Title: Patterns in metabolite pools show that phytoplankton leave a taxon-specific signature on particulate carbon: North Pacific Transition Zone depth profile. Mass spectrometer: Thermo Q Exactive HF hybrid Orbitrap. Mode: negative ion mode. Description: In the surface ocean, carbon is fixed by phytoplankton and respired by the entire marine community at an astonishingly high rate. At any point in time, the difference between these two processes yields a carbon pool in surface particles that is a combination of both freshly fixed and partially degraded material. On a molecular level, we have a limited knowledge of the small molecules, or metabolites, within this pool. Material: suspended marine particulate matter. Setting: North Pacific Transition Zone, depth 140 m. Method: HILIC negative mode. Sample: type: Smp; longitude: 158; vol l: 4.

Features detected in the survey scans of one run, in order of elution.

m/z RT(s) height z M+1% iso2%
143.071 939 1.1e5 - - -
227.564 940 1.8e5 - - -
152.947 942 2.1e5 - - -
103.998 942 1.3e5 - - -
206.952 942 1.1e5 - - -
186.078 942 9.8e4 - - -
131.035 943 2.5e5 - - -
101.035 943 1.3e5 - - -
61.027 944 3.1e5 - - -
61.036 944 1.7e5 - - -
83.993 944 9.5e4 - - -
108.936 946 1.1e5 - - -
162.976 946 8.4e4 - - -
115.075 947 4.1e5 - - -
97.972 947 2.7e5 - - -
110.035 947 1.5e5 - - -
112.998 948 1.2e5 - - -
60.979 951 2.1e5 - - -
112.985 951 1.7e5 - - -
149.962 951 6.3e4 - - -
88.987 952 2.1e5 - - -
128.967 952 1.6e5 - - -
60.974 952 1.5e5 - - -
213.073 954 1.1e5 - - -
136.862 954 7.2e4 - - -
61.010 955 1.9e5 - - -
92.024 957 4.5e5 - - -
136.051 957 4.4e5 - - -
82.029 957 3.8e5 - - -
95.024 957 2.4e5 - - -
171.067 957 2.4e5 - - -
82.040 957 2.1e5 - - -
99.019 957 1.5e5 - - -
111.019 957 1.5e5 - - -
167.057 957 9.3e4 - - -
103.998 957 8.2e4 - - -
81.045 958 1.8e5 - - -
93.960 959 1.7e5 - - -
125.035 959 1.2e5 - - -
234.872 959 1.1e5 - - -
